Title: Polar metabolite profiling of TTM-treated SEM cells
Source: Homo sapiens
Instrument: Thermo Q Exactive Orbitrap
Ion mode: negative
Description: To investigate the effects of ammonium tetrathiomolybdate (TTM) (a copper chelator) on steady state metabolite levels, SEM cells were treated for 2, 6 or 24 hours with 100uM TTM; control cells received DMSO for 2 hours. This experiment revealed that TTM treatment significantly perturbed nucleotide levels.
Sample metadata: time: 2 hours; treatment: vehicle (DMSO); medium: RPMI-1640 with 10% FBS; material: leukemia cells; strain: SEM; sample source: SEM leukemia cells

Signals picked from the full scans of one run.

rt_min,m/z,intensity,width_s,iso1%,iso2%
9.22,187.097,2.6e5,24,-,-
9.22,208.025,2.4e5,20,-,-
9.26,99.045,2.5e5,8,-,-
9.28,188.056,3.2e6,14,7,-
9.28,168.030,1.7e6,36,-,-
9.28,262.076,3.6e5,9,-,-
9.30,255.050,6.5e5,37,-,-
9.30,151.024,4.2e5,25,-,-
9.30,96.009,3.5e5,17,-,-
9.30,100.985,3.1e5,15,-,-
9.32,128.010,2.8e5,13,-,-
9.32,146.024,2.7e5,7,-,-
9.32,227.201,2.5e5,15,-,-
9.32,193.007,2.5e5,13,-,-
9.34,76.970,9.9e5,53,-,-
9.34,231.062,8.3e5,21,-,-
9.34,172.957,7.7e5,42,-,-
9.34,155.000,6.0e5,16,-,-
9.34,183.102,2.3e5,9,-,-
9.36,118.004,2.4e5,10,-,-
9.38,198.954,2.0e5,10,-,-
9.40,288.083,1.9e6,15,-,-
9.40,190.072,6.8e5,31,-,-
9.40,180.030,6.3e5,29,-,-
9.42,111.008,8.0e5,33,-,-
9.42,210.040,6.7e5,27,-,-
9.44,291.072,1.1e6,24,-,-
9.44,393.103,1.1e6,30,-,-
9.44,185.986,7.4e5,17,-,-
9.44,295.047,6.4e5,33,-,-
9.44,460.960,6.1e5,7,-,-
9.44,479.084,5.9e5,21,-,-
9.44,222.004,5.8e5,20,-,-
9.44,348.056,5.3e5,22,-,-
9.44,505.012,3.0e5,14,-,-
9.46,273.061,1.8e6,15,-,-
9.46,299.040,1.7e6,24,-,-
9.46,305.032,9.5e5,15,-,-
9.46,439.090,7.8e5,53,-,-
9.46,420.095,6.0e5,9,-,-
9.46,167.035,5.7e5,80,-,-
9.46,346.991,5.2e5,16,-,-
9.46,252.014,4.4e5,46,-,-
9.46,195.030,4.2e5,62,-,-
9.46,427.036,4.1e5,14,-,-
9.46,458.039,4.1e5,59,-,-
9.46,323.042,3.7e5,33,-,-
9.46,243.062,3.5e5,16,-,-
9.46,223.024,3.3e5,21,-,-
9.46,289.087,3.1e5,10,-,-
9.46,324.093,3.0e5,13,-,-
9.46,436.109,2.8e5,32,-,-
9.48,449.074,2.8e6,14,18,-
9.48,317.051,2.8e6,20,-,-
9.48,381.104,2.6e6,23,17,-
9.48,259.045,1.8e6,53,-,-
9.48,137.024,6.6e5,55,-,-
9.48,313.056,6.2e5,28,-,-
9.48,344.062,5.3e5,22,-,-
9.48,321.063,4.7e5,15,-,-
9.48,373.078,4.5e5,23,-,-
9.48,242.030,4.4e5,22,-,-
9.48,376.088,4.2e5,46,-,-
9.48,264.044,4.2e5,18,-,-
9.48,369.046,3.8e5,28,-,-
9.48,290.088,3.4e5,46,-,-
9.48,240.998,3.0e5,10,-,-
9.48,103.040,2.8e5,9,-,-
9.49,315.080,3.1e6,12,-,-
9.49,309.046,2.1e6,20,-,-
9.49,384.057,2.0e6,13,-,-
9.49,205.035,1.9e6,21,-,-
9.49,337.077,1.8e6,28,-,-
9.49,348.093,1.5e6,20,-,-
9.49,367.088,1.3e6,23,-,-
9.49,173.009,1.3e6,17,-,-
9.49,257.030,1.1e6,69,-,-
9.49,298.056,1.1e6,20,-,-
9.49,282.061,9.8e5,14,-,-
9.49,276.072,9.5e5,65,-,-
9.49,364.088,9.2e5,15,-,-
9.49,216.051,9.1e5,15,-,-
9.49,311.061,8.8e5,21,-,-
9.49,448.077,8.5e5,15,-,-
9.49,381.067,8.3e5,15,-,-
9.49,288.072,8.2e5,29,-,-
9.49,318.083,8.2e5,37,-,-
9.49,139.003,7.5e5,36,-,-
9.49,258.061,7.3e5,20,-,-
9.49,234.025,7.0e5,13,-,-
9.49,341.051,6.7e5,22,-,-
9.49,296.098,5.7e5,28,-,-
9.49,224.020,5.7e5,31,-,-
9.49,377.053,5.7e5,15,-,-
9.49,158.046,5.6e5,17,-,-
9.49,283.264,5.1e5,150,-,-
9.49,215.056,5.1e5,16,-,-
9.49,386.072,5.1e5,9,-,-
9.49,371.062,4.8e5,30,-,-
9.49,124.988,4.5e5,67,-,-
9.49,235.036,4.5e5,22,-,-
9.49,372.074,4.4e5,22,-,-
9.49,390.104,4.4e5,20,-,-
9.49,360.093,4.3e5,26,-,-
9.49,336.093,4.3e5,27,-,-
9.49,225.040,4.2e5,54,-,-
9.49,420.114,3.8e5,28,-,-
9.49,310.056,3.6e5,20,-,-
9.49,124.004,3.6e5,53,-,-
9.49,109.029,3.5e5,44,-,-
9.51,198.040,3.2e6,23,11,-
9.51,356.062,1.5e6,16,24,-
9.51,219.050,1.4e6,33,-,-
9.51,232.046,1.2e6,29,-,-
9.51,147.043,8.7e5,10,-,-
9.51,254.066,7.8e5,12,-,-
9.51,241.035,6.9e5,27,-,-
9.51,444.078,6.7e5,17,-,-
9.51,202.011,5.5e5,14,-,-
9.51,296.041,5.1e5,20,-,-
9.51,237.124,4.9e5,93,-,-
9.51,348.074,4.4e5,12,-,-
9.51,178.014,4.4e5,20,-,-
9.51,463.108,4.2e5,9,-,-
9.51,370.078,3.4e5,44,-,-
9.51,405.084,3.4e5,22,-,-
9.51,124.040,3.1e5,38,-,-
9.51,355.067,2.8e5,8,-,-
9.53,289.056,3.0e6,51,-,-
9.53,249.061,1.3e6,25,-,-
9.53,391.088,1.2e6,21,-,-
9.53,246.061,9.2e5,50,-,-
9.53,339.057,8.5e5,22,-,-
9.53,239.019,7.3e5,20,-,-
9.53,328.067,6.2e5,22,-,-
9.53,437.093,6.1e5,20,-,-
9.53,387.057,6.1e5,42,-,-
9.53,421.099,5.7e5,16,-,-
9.53,327.035,5.7e5,55,-,-
9.53,330.083,5.6e5,27,-,-
9.53,343.067,5.6e5,23,-,-
9.53,435.078,5.6e5,18,-,-
9.53,232.036,4.5e5,6,-,-
9.53,283.045,4.4e5,63,-,-
9.53,451.089,4.2e5,42,-,-
9.53,404.083,4.1e5,15,-,-
9.53,388.088,4.1e5,21,-,-
9.53,331.030,4.0e5,33,-,-
9.53,312.072,3.9e5,22,-,-
9.53,318.054,3.9e5,13,-,-
9.53,260.041,3.8e5,18,-,-
9.53,325.020,3.8e5,33,-,-
9.53,345.082,3.5e5,15,-,-
9.53,249.025,3.4e5,39,-,-
9.53,361.041,3.2e5,30,-,-
9.55,234.061,3.1e6,38,-,-
9.55,152.059,2.9e6,12,-,-
9.55,393.067,2.8e6,22,16,-
9.55,377.072,2.6e6,23,20,32
9.55,169.014,2.6e6,31,-,-
9.55,273.025,2.5e6,17,-,-
9.55,214.048,2.1e6,12,-,-
9.55,321.046,2.1e6,17,-,-
9.55,363.056,2.1e6,21,-,-
9.55,278.068,1.9e6,10,27,23
9.55,227.019,1.8e6,17,-,-
9.55,271.045,1.7e6,18,-,-
9.55,162.040,1.6e6,13,-,-
9.55,292.067,1.5e6,16,-,-
9.55,361.077,1.4e6,20,-,-
9.55,240.051,1.3e6,15,-,-
9.55,202.035,1.3e6,15,-,-
9.55,314.051,1.3e6,22,-,-
9.55,153.019,1.2e6,31,-,-
9.55,359.062,1.2e6,20,-,-
9.55,218.067,1.1e6,25,-,-
9.55,267.014,1.1e6,20,-,-
9.55,375.057,1.1e6,80,-,-
9.55,351.057,1.1e6,24,-,-
9.55,353.072,1.1e6,17,-,-
9.55,270.061,9.9e5,22,-,-
9.55,183.029,9.7e5,16,-,-
9.55,243.050,9.4e5,41,-,-
9.55,389.072,8.3e5,26,-,-
9.55,346.078,8.3e5,20,-,-
9.55,269.030,8.2e5,55,-,-
9.55,405.067,8.0e5,43,-,-
9.55,139.040,7.9e5,38,-,-
9.55,419.083,7.7e5,22,-,-
9.55,272.041,7.6e5,51,-,-
9.55,417.067,7.5e5,26,-,-
9.55,337.041,7.4e5,38,-,-
9.55,378.104,6.8e5,23,-,-
9.55,278.088,6.7e5,11,-,-
9.55,227.039,6.6e5,21,-,-
9.55,306.083,6.1e5,30,-,-
9.55,146.053,6.0e5,13,-,-
9.55,198.012,5.8e5,23,-,-
9.55,347.043,5.7e5,14,-,-
9.55,362.072,5.1e5,24,-,-
